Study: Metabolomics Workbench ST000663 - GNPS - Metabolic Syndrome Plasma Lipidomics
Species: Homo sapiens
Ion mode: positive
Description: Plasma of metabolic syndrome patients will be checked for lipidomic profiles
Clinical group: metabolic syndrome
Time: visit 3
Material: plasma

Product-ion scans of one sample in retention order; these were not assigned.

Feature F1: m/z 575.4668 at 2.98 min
(59.0624,6),
(161.1367,3),
(215.1456,3),
(223.0522,6),
(271.2091,5),
(279.1149,6),
(321.0285,7),
(335.1763,13),
(377.0876,15),
(433.1531,69),
(441.3708,3),
(461.3616,5),
(515.3360,12),
(521.4275,3),
(539.4341,4),
(539.4590,4),
(557.4494,23),
(575.4684,100)

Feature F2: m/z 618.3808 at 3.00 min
(88.0776,5),
(88.1127,35),
(119.0837,4),
(133.0665,4),
(184.0736,2),
(319.2118,2),
(337.2389,11),
(338.2422,10),
(338.2608,2),
(339.2426,2),
(531.2553,2),
(531.2767,7),
(558.3512,4),
(601.4799,6),
(618.3756,100)

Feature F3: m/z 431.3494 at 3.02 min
(88.1126,15),
(173.1370,42),
(431.3499,100)

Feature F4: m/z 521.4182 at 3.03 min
(119.0853,2),
(238.1668,11),
(356.9771,10),
(504.4256,4),
(521.4128,100)

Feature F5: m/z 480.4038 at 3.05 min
(88.1156,26),
(131.0918,26),
(207.0343,22),
(223.0673,24),
(266.9911,17),
(281.0495,62),
(297.0847,42),
(299.0627,26),
(301.2510,18),
(350.0792,19),
(355.0727,43),
(371.0876,29),
(417.3702,57),
(427.3467,20),
(433.3912,16),
(445.3644,100),
(462.3792,22),
(462.3913,27)

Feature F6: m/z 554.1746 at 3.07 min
(73.0480,7),
(207.0343,7),
(223.0633,45),
(225.0424,7),
(266.9952,11),
(268.9827,7),
(281.0472,30),
(285.0047,4),
(297.0817,8),
(341.0048,4),
(355.0707,100),
(371.0982,100),
(429.0873,4),
(445.1325,8),
(519.1465,4),
(537.1525,15),
(554.1693,21)

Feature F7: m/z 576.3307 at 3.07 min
(119.0840,24),
(133.0654,6),
(133.0966,3),
(263.1266,4),
(307.1216,5),
(397.1978,12),
(531.2713,100),
(558.4512,4),
(559.2803,5),
(559.3204,5),
(576.3228,11)

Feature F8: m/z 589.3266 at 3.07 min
(59.0635,42),
(59.0751,5),
(589.3186,100)

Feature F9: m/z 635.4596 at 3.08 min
(165.0299,1),
(355.2188,7),
(373.2226,4),
(427.1498,1),
(532.2788,4),
(635.4588,100)

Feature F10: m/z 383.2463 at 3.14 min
(323.2251,100),
(341.2349,28),
(383.2466,8)

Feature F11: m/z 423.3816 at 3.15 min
(149.0263,83),
(167.0386,17),
(184.0709,18),
(323.2326,73),
(341.1927,100),
(359.2196,51),
(405.2239,82)

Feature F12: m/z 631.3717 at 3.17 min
(59.0632,77),
(347.0269,14),
(374.0781,42),
(511.1510,99),
(519.9907,100),
(571.2006,70),
(573.3310,70)

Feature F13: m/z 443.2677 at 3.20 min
(157.0221,6),
(309.2119,58),
(323.2225,100),
(327.2220,28),
(341.2346,49),
(383.2443,33),
(383.2826,3),
(401.2515,22),
(443.2625,65)

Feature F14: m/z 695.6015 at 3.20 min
(351.3074,100),
(635.4511,18),
(695.5982,17)

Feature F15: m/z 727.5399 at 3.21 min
(309.2080,16),
(323.2245,9),
(327.2202,6),
(341.2355,4),
(383.2468,8),
(443.2663,26),
(607.4943,9),
(667.5159,100),
(685.5214,4),
(727.5371,10)

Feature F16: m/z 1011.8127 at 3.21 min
(309.2095,5),
(635.4905,3),
(653.4957,4),
(667.5153,100),
(685.5244,5),
(727.5357,15),
(951.7836,3),
(1011.8080,94)

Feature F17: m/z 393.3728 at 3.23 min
(149.0238,41),
(150.0271,25),
(151.0224,6),
(151.0304,3),
(168.0374,5),
(351.3058,30),
(352.3097,100),
(375.3750,7)

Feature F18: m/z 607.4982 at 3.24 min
(219.1664,9),
(219.1772,5),
(323.2244,100),
(341.2342,47),
(435.2568,4),
(547.2163,7),
(589.4016,5),
(590.4882,5),
(607.4923,56)

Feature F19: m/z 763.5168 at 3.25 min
(309.2071,25),
(327.2193,11),
(365.2325,2),
(383.2470,12),
(401.2547,13),
(419.2243,14),
(443.2787,2),
(475.2918,6),
(635.4955,23),
(653.4954,27),
(667.5127,4),
(719.5640,7),
(727.5401,39),
(763.5151,100)

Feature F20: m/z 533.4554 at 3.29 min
(119.0893,4),
(120.0929,8),
(143.1144,4),
(327.2298,13),
(473.2987,8),
(473.3257,12),
(533.4551,100)

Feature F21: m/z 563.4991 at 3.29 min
(119.0875,30),
(263.1265,15),
(323.2220,88),
(323.2418,36),
(341.2349,46),
(383.2477,71),
(443.1460,9),
(443.2682,100),
(503.2072,48),
(528.4456,10),
(533.1555,16),
(545.4938,11),
(545.5037,26),
(546.2670,16),
(546.2918,21),
(546.3025,26),
(546.3412,11),
(563.5012,27)

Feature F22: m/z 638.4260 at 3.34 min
(59.0625,26),
(354.1967,1),
(394.0914,1),
(464.9991,1),
(526.1840,1),
(526.1966,1),
(527.0275,2),
(578.2002,2),
(582.2258,1),
(582.2479,7),
(603.0881,1),
(638.4255,100)

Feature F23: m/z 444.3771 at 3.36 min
(59.0631,34),
(190.9941,17),
(217.9672,14),
(310.2085,34),
(323.2254,24),
(323.9602,21),
(324.2303,100),
(328.2258,18),
(342.2346,33),
(358.0207,18),
(363.3573,13),
(384.1718,20),
(384.2353,11),
(384.2555,31),
(399.2471,12),
(402.2490,12),
(427.2141,14),
(444.3791,52)

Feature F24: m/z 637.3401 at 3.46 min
(89.0631,1),
(297.1266,2),
(341.3397,1),
(353.1887,17),
(403.0106,1),
(469.1562,3),
(525.1831,3),
(525.1984,3),
(525.2241,4),
(581.2394,6),
(581.2639,10),
(581.2877,6),
(637.3408,100)

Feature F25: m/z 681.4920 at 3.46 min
(89.0625,6),
(133.0857,13),
(353.1782,7),
(397.2993,4),
(471.2265,13),
(561.3466,19),
(581.2944,14),
(599.2027,15),
(607.2585,54),
(621.2830,20),
(621.4273,49),
(637.2960,10),
(637.3352,20),
(672.9783,23),
(681.4958,100)

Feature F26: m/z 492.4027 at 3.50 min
(102.1279,100),
(175.1048,4),
(251.0474,23),
(307.1126,30),
(363.1646,30),
(363.1774,41),
(419.2281,31),
(475.2835,9),
(475.2966,46),
(475.3205,5),
(492.4093,16)

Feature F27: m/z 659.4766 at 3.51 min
(71.0837,3),
(89.0592,7),
(133.0844,5),
(177.1102,9),
(269.1333,5),
(413.2581,5),
(467.3763,3),
(508.2246,2),
(599.3935,2),
(599.4661,22),
(650.9684,18),
(659.4803,100)

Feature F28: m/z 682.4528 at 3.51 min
(119.0836,30),
(119.0950,12),
(133.0669,34),
(237.1630,38),
(279.1229,11),
(411.1607,4),
(411.1799,13),
(429.1945,13),
(531.2695,45),
(545.2468,10),
(665.3367,100),
(665.3575,28)

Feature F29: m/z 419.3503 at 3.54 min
(149.0219,19),
(153.0567,27),
(167.0330,2),
(256.9600,3),
(419.3462,100)

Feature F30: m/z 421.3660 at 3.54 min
(57.0700,4),
(123.1171,8),
(198.9546,49),
(256.9905,8),
(257.0068,20),
(275.0041,35),
(321.1438,9),
(386.3354,100),
(403.3653,54),
(404.3575,44)

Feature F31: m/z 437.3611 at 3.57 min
(59.0621,9),
(125.0592,10),
(149.0240,16),
(153.0521,13),
(221.2279,3),
(229.0011,3),
(256.9652,91),
(274.9693,24),
(274.9821,9),
(316.9774,13),
(334.7654,6),
(377.0164,7),
(377.3330,4),
(392.2754,8),
(419.3503,100),
(419.3810,8),
(437.3586,62)

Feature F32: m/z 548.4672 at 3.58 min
(119.0859,29),
(133.0640,7),
(251.2007,4),
(263.1278,6),
(279.2347,4),
(307.1168,4),
(397.2016,14),
(411.1814,3),
(531.2726,100),
(531.4356,3)

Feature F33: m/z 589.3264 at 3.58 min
(58.8882,2),
(59.0618,18),
(589.3241,100)

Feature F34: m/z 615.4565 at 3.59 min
(59.0610,6),
(177.1095,6),
(177.1254,9),
(221.1376,3),
(264.2393,15),
(282.2514,4),
(297.1520,16),
(299.2480,8),
(319.2292,8),
(335.1797,17),
(413.2574,16),
(495.2375,15),
(513.2393,10),
(519.3708,10),
(555.2533,43),
(597.2314,17),
(606.9415,100)

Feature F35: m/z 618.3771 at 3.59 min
(88.0735,2),
(88.1130,34),
(149.0183,11),
(255.1632,7),
(531.2745,12),
(600.4677,13),
(618.3739,100)

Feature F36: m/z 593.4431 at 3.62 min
(80.0633,4),
(133.0861,3),
(177.1163,7),
(203.1219,3),
(279.2340,8),
(280.2350,5),
(309.1941,2),
(374.1516,3),
(489.2835,4),
(512.4469,2),
(557.4578,4),
(558.4478,6),
(575.4706,5),
(576.4031,2),
(576.4614,8),
(584.9178,17),
(584.9455,8),
(593.4423,100)

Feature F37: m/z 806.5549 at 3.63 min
(184.0725,15),
(399.2475,4),
(414.2984,3),
(415.2057,6),
(415.2829,1),
(416.1978,1),
(416.2202,3),
(416.2749,1),
(650.4280,1),
(650.4550,1),
(705.2993,2),
(718.4669,2),
(746.2211,2),
(746.3966,2),
(761.3891,5),
(772.5441,1),
(789.4723,3),
(806.5562,100)

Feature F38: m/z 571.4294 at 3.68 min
(177.1170,4),
(301.1394,7),
(321.2391,11),
(413.2522,4),
(413.2638,23),
(413.2806,15),
(433.3318,14),
(450.9200,3),
(451.3423,30),
(469.3629,8),
(500.4536,2),
(507.3728,5),
(508.4796,5),
(509.2788,2),
(518.4736,11),
(553.4193,3),
(562.9224,7),
(571.4293,100)

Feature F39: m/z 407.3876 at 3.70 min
(133.1185,4),
(151.1319,33),
(208.0399,5),
(223.0547,22),
(224.0592,11),
(241.0275,17),
(291.1322,12),
(298.0833,19),
(366.3252,100),
(389.3569,43)

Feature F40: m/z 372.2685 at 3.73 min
(119.0861,33),
(220.1204,24),
(229.0665,6),
(235.1464,96),
(249.1618,8),
(327.1940,7),
(355.1090,59),
(355.1917,4),
(372.2661,100)

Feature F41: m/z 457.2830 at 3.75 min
(149.0246,4),
(323.2273,100),
(341.2385,28),
(397.2640,25),
(397.2829,3),
(397.3024,5),
(457.2779,67)

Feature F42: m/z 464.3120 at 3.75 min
(181.0218,6),
(235.1434,5),
(237.1621,18),
(359.0243,6),
(423.3360,7),
(429.0919,8),
(429.3872,5),
(447.2906,100),
(464.3051,33)

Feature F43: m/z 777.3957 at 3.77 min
(163.1131,23),
(355.0588,19),
(356.0554,11),
(371.0946,17),
(430.0880,17),
(446.1174,13),
(486.1592,4),
(504.1108,18),
(542.2056,23),
(592.1940,46),
(648.2274,46),
(656.3140,5),
(704.2762,11),
(704.3054,100),
(760.3612,22),
(760.3836,92),
(777.4000,50)

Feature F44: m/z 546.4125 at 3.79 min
(165.0884,100),
(323.2255,18),
(385.2743,26),
(427.3030,28),
(486.2648,22),
(511.3693,8),
(529.3605,31)

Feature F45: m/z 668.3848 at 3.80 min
(119.0893,4),
(237.1639,13),
(237.1741,5),
(353.1836,12),
(595.2953,20),
(651.3555,100),
(668.3834,22)

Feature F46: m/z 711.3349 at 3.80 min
(59.0609,9),
(266.9866,3),
(453.2942,2),
(651.2310,5),
(711.3296,100)

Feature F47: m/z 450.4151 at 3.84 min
(59.0624,76),
(60.0662,11),
(149.0254,7),
(193.0146,5),
(193.2029,5),
(207.0408,5),
(225.0394,8),
(266.9940,14),
(268.9780,6),
(289.2571,8),
(341.0459,9),
(341.0619,10),
(347.3148,75),
(397.3272,6),
(397.3469,6),
(415.3592,100),
(433.1529,29),
(433.3755,50)

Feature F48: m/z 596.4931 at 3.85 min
(102.1277,13),
(245.2265,6),
(280.2389,8),
(281.2443,8),
(321.2834,5),
(391.2801,5),
(421.3342,5),
(431.3820,5),
(445.3838,5),
(467.1328,5),
(515.4794,17),
(523.2052,6),
(525.4628,19),
(543.4788,43),
(561.4857,100),
(579.2683,32),
(579.4984,50),
(596.4876,20)

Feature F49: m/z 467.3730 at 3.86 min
(88.1128,20),
(125.0967,4),
(149.0237,4),
(215.0314,16),
(233.0346,8),
(391.2815,29),
(421.3812,100),
(425.3538,30),
(467.3776,8)

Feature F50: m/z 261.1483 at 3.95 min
(98.9749,100),
(99.9787,23),
(116.9869,4),
(140.0030,22),
(141.0022,16),
(141.0396,8),
(159.0013,17),
(159.0345,8),
(159.0506,5),
(160.0004,24),
(160.0311,6),
(201.0336,10),
(201.0626,6)

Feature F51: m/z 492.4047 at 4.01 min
(102.1281,100),
(251.0447,16),
(307.0983,5),
(307.1078,9),
(307.1246,4),
(363.1710,38),
(419.2325,20),
(475.2917,29)

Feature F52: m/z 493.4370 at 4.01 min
(59.0647,15),
(102.1291,100),
(103.0850,13),
(103.1322,38),
(251.0439,14),
(252.0520,11),
(308.1143,8),
(363.1780,7),
(364.1691,11),
(420.2291,26),
(421.1781,5),
(433.1430,12),
(452.3571,7),
(476.2858,7),
(476.3069,36),
(476.3574,22),
(493.4395,7)

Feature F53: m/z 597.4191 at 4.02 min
(317.1737,16),
(317.1940,4),
(319.1987,4),
(335.1958,4),
(337.1961,4),
(371.2350,3),
(473.3199,4),
(493.3081,5),
(537.3247,6),
(561.4838,17),
(562.4891,48),
(580.5020,6),
(597.4255,100)

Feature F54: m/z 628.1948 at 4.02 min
(73.0502,7),
(207.0280,3),
(223.0603,23),
(266.9966,7),
(281.0544,15),
(285.0127,6),
(297.0788,14),
(299.0615,4),
(341.0146,13),
(355.0705,100),
(359.0295,5),
(371.1014,77),
(429.0844,13),
(429.1061,4),
(445.1189,21),
(593.1696,5),
(611.1670,3),
(628.1888,27)

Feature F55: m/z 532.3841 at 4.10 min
(71.0888,3),
(125.1298,6),
(127.1460,4),
(129.0484,7),
(135.1151,3),
(171.0654,3),
(223.2037,5),
(255.2301,5),
(325.2978,14),
(333.3175,6),
(352.3303,4),
(353.3077,3),
(370.3333,17),
(385.2953,6),
(497.3841,5),
(515.3268,10),
(515.3621,12),
(532.3792,100)

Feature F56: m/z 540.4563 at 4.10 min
(89.0611,6),
(102.1293,15),
(133.0876,15),
(207.0256,9),
(221.1406,9),
(282.0507,5),
(327.1954,12),
(327.2094,19),
(523.4192,29),
(540.4542,100)

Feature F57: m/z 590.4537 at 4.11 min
(104.1143,2),
(119.0835,7),
(133.1011,8),
(161.1316,15),
(161.1432,2),
(175.1150,3),
(200.2328,3),
(573.2737,6),
(573.3265,54),
(590.4508,100)

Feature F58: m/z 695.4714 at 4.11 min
(163.1281,8),
(219.1723,100),
(224.1113,7),
(511.1384,7),
(580.5345,58),
(597.4203,7),
(678.4474,12),
(695.4670,37)

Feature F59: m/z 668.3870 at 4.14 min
(119.0841,34),
(131.0879,3),
(133.0650,8),
(135.0832,22),
(193.1090,7),
(195.1186,14),
(235.1506,8),
(237.1610,100),
(279.1243,14),
(309.1363,10),
(413.1983,85),
(413.2628,5),
(415.2135,34),
(504.0704,11),
(531.2759,11),
(608.2809,12),
(651.3625,56),
(651.3887,23)

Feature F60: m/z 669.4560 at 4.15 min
(119.0840,19),
(120.0877,8),
(203.1432,6),
(219.1746,100),
(235.1466,7),
(237.1634,29),
(238.1691,25),
(279.0963,30),
(279.1544,5),
(413.1868,8),
(413.2715,5),
(415.2102,13),
(532.2767,7),
(596.3668,43),
(609.3692,10),
(651.3873,5),
(652.3726,45),
(669.4548,88)

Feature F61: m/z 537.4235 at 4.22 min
(59.0631,24),
(261.9675,4),
(282.0547,4),
(337.2042,3),
(341.0181,1),
(355.2132,2),
(372.9413,2),
(416.9978,1),
(417.1607,5),
(417.2909,5),
(433.2506,3),
(435.1671,2),
(476.9874,2),
(477.2059,2),
(477.3178,8),
(477.3328,9),
(520.1390,3),
(537.4227,100)

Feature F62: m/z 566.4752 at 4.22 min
(88.1128,18),
(119.0847,5),
(133.0992,3),
(147.1181,3),
(161.1341,4),
(219.1696,3),
(243.2034,4),
(362.2678,4),
(369.3513,100),
(548.3745,6),
(566.4764,34)

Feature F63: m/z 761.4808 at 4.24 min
(184.0705,7),
(184.0833,2),
(219.1728,35),
(281.0638,3),
(371.2531,3),
(429.3726,4),
(618.4059,3),
(619.4014,2),
(621.4124,5),
(632.3291,6),
(655.3820,9),
(657.4177,10),
(688.3861,4),
(701.2794,10),
(701.4070,14),
(717.3954,3),
(744.5709,2),
(761.4831,100)

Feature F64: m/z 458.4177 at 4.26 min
(88.1133,100),
(133.0877,4),
(155.0305,7),
(173.0402,14),
(174.0465,3),
(249.9557,4),
(285.1675,4),
(300.2601,8),
(304.1791,8),
(397.3028,7),
(398.2993,53),
(415.2994,5),
(416.3097,27),
(428.3005,7),
(440.3537,8),
(441.2923,4),
(441.3152,15),
(458.4212,55)

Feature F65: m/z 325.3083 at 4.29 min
(69.0720,92),
(79.0549,8),
(100.1106,9),
(121.1053,5),
(180.1706,25),
(208.1739,100),
(220.9700,21),
(308.2518,24),
(308.2704,16)

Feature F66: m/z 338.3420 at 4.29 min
(134.0958,4),
(134.1056,4),
(149.0262,33),
(191.0334,17),
(195.0335,9),
(256.2632,12),
(303.2349,42),
(303.3012,16),
(321.2551,27),
(338.3456,100)

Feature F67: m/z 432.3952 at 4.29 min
(89.0644,1),
(119.0841,9),
(133.0835,11),
(135.0830,6),
(157.1444,3),
(163.8896,2),
(174.1470,13),
(175.1539,9),
(176.1483,3),
(221.1399,4),
(281.1377,4),
(298.2792,11),
(341.3055,7),
(350.1889,1),
(415.2190,11),
(415.2539,14),
(415.3219,3),
(432.3959,100)

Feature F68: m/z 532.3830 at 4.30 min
(119.0827,4),
(129.0502,8),
(142.1452,3),
(195.1735,3),
(277.2168,2),
(289.2861,4),
(325.3127,9),
(335.2927,9),
(352.2620,21),
(370.2852,17),
(370.3287,24),
(403.2418,10),
(413.2909,18),
(419.3569,8),
(429.2761,8),
(497.4059,6),
(515.3666,3),
(532.3875,100)

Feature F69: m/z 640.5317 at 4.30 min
(57.0726,1),
(89.0585,4),
(133.0842,5),
(177.1059,1),
(250.1777,7),
(341.3400,7),
(413.2622,2),
(447.4172,17),
(447.4331,3),
(520.3882,2),
(604.4415,1),
(605.3561,5),
(623.4594,6),
(623.4935,16),
(623.5228,9),
(640.5380,100)

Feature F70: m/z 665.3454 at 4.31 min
(119.0859,30),
(133.0647,18),
(184.0746,7),
(235.1470,15),
(237.1627,40),
(249.1306,5),
(279.1314,23),
(307.1172,15),
(411.1862,4),
(413.1996,39),
(437.2208,7),
(441.1881,16),
(531.2773,6),
(545.2478,63),
(605.2623,9),
(605.4203,13),
(665.3408,100)

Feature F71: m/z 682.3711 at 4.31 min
(119.0857,35),
(133.0639,24),
(195.1124,6),
(237.1636,23),
(243.1017,3),
(279.1311,12),
(307.1197,17),
(369.2167,6),
(411.1819,27),
(413.2034,6),
(427.1703,7),
(441.1857,7),
(531.2783,27),
(545.2533,15),
(665.3392,100),
(665.3830,8)

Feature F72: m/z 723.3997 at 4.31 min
(59.0511,3),
(59.0615,9),
(59.0729,3),
(117.0924,1),
(173.1548,3),
(222.1527,3),
(313.1451,1),
(625.3973,2),
(649.5648,3),
(654.5021,4),
(661.3966,2),
(663.2162,2),
(721.0973,11),
(723.4037,100)

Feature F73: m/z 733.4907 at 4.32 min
(163.1136,4),
(184.0727,6),
(219.1673,10),
(492.2123,77),
(548.2781,35),
(604.3409,100),
(608.4465,30),
(629.3848,11),
(673.3535,7),
(673.4066,29)

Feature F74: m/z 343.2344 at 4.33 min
(57.0707,10),
(105.0365,21),
(162.9468,28),
(163.0719,27),
(163.0806,43),
(181.0104,14),
(223.0139,15),
(240.2312,100),
(259.9971,22),
(264.2689,6),
(282.9753,6),
(283.0311,23),
(299.0127,20),
(326.3432,88),
(334.2249,19)
